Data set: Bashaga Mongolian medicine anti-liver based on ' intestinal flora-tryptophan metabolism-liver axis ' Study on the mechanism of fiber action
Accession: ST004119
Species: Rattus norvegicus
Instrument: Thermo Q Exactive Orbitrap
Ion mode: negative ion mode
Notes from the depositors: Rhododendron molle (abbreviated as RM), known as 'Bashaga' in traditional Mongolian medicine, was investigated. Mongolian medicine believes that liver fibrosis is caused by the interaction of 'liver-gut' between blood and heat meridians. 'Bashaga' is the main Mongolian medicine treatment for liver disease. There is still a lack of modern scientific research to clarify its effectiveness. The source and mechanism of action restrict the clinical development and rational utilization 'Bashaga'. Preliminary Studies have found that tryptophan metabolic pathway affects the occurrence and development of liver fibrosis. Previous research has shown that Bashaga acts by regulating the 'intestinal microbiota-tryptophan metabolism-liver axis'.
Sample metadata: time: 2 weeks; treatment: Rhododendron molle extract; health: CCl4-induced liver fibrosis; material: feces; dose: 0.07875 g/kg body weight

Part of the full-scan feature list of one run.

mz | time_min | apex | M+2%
215.1397 | 2.91 | 1.0e5 | -
298.0605 | 2.91 | 9.7e4 | -
211.0719 | 2.91 | 8.5e4 | -
232.1188 | 2.91 | 8.3e4 | -
221.1027 | 2.91 | 7.3e4 | -
125.0345 | 2.91 | 6.6e4 | -
217.0714 | 2.91 | 6.1e4 | -
316.1513 | 2.91 | 5.8e4 | -
415.0814 | 2.91 | 5.4e4 | -
279.1450 | 2.91 | 5.1e4 | -
267.1351 | 2.91 | 4.9e4 | -
304.0498 | 2.91 | 4.8e4 | -
239.0669 | 2.91 | 4.4e4 | -
330.1670 | 2.91 | 4.3e4 | -
201.0400 | 2.91 | 4.1e4 | -
377.0914 | 2.94 | 5.7e5 | -
184.0608 | 2.94 | 4.8e5 | -
165.0410 | 2.94 | 2.9e5 | -
246.0986 | 2.94 | 2.5e5 | -
287.0887 | 2.94 | 2.2e5 | -
216.0874 | 2.94 | 2.1e5 | -
223.0644 | 2.94 | 9.6e4 | -
244.1190 | 2.94 | 9.0e4 | -
242.0670 | 2.94 | 8.2e4 | -
180.0520 | 2.94 | 7.7e4 | -
281.0703 | 2.94 | 7.5e4 | -
212.0560 | 2.94 | 7.5e4 | -
225.0879 | 2.94 | 6.9e4 | -
219.0870 | 2.94 | 6.7e4 | -
329.1358 | 2.94 | 6.2e4 | -
199.0607 | 2.94 | 5.9e4 | -
309.1095 | 2.94 | 5.3e4 | -
253.0751 | 2.94 | 5.2e4 | -
173.0811 | 2.98 | 5.5e5 | -
147.0653 | 2.98 | 5.2e5 | -
319.0859 | 2.98 | 4.1e5 | -
275.0234 | 2.98 | 2.5e5 | -
129.0183 | 2.98 | 1.8e5 | -
230.1032 | 2.98 | 1.8e5 | -
171.0655 | 2.98 | 1.7e5 | -
284.0599 | 2.98 | 1.6e5 | -
295.0859 | 2.98 | 1.6e5 | -
334.1413 | 2.98 | 1.5e5 | -
188.0922 | 2.98 | 1.4e5 | -
270.0479 | 2.98 | 1.3e5 | -
251.0597 | 2.98 | 1.2e5 | -
271.0938 | 2.98 | 1.1e5 | -
231.0331 | 2.98 | 9.9e4 | -
193.0170 | 2.98 | 8.2e4 | -
178.0502 | 2.98 | 7.6e4 | -
247.0282 | 2.98 | 7.3e4 | -
218.0126 | 2.98 | 6.5e4 | -
255.9918 | 2.98 | 6.3e4 | -
228.0511 | 2.98 | 5.4e4 | -
243.0510 | 2.98 | 5.3e4 | -
153.0295 | 2.98 | 5.2e4 | -
227.1035 | 2.98 | 4.7e4 | -
265.0832 | 2.98 | 4.7e4 | -
317.0815 | 2.98 | 4.0e4 | -
164.0709 | 3.01 | 4.9e5 | -
275.1139 | 3.01 | 4.2e5 | -
318.0287 | 3.01 | 3.9e5 | -
215.0017 | 3.01 | 3.3e5 | -
232.0283 | 3.01 | 3.0e5 | -
310.0023 | 3.01 | 2.9e5 | -
281.0990 | 3.01 | 2.1e5 | -
222.0404 | 3.01 | 2.0e5 | -
258.0985 | 3.01 | 1.5e5 | -
277.1294 | 3.01 | 1.4e5 | -
231.1348 | 3.01 | 1.3e5 | -
229.0827 | 3.01 | 1.3e5 | -
161.0811 | 3.01 | 1.2e5 | -
258.1459 | 3.01 | 1.2e5 | -
307.1764 | 3.01 | 1.1e5 | -
213.9571 | 3.01 | 1.1e5 | -
305.0703 | 3.01 | 1.0e5 | -
294.0295 | 3.01 | 1.0e5 | -
299.1249 | 3.01 | 9.1e4 | -
226.0717 | 3.01 | 8.6e4 | -
216.0127 | 3.01 | 8.4e4 | -
244.1300 | 3.01 | 8.3e4 | -
213.0876 | 3.01 | 8.2e4 | -
217.1190 | 3.01 | 7.9e4 | -
299.0805 | 3.01 | 7.5e4 | -
231.0388 | 3.01 | 7.2e4 | -
168.0658 | 3.01 | 7.1e4 | -
113.0232 | 3.01 | 6.5e4 | -
270.0985 | 3.01 | 6.4e4 | -
255.0545 | 3.01 | 6.3e4 | -
143.0340 | 3.01 | 5.9e4 | -
289.0503 | 3.01 | 5.8e4 | -
231.0205 | 3.01 | 5.7e4 | -
368.1565 | 3.01 | 5.7e4 | -
297.1093 | 3.01 | 5.1e4 | -
353.1365 | 3.01 | 4.7e4 | -
175.0605 | 3.01 | 4.2e4 | -
441.2128 | 3.01 | 4.1e4 | -
308.0897 | 3.01 | 4.0e4 | -
112.9980 | 3.01 | 3.8e4 | -
305.1608 | 3.05 | 4.0e5 | -
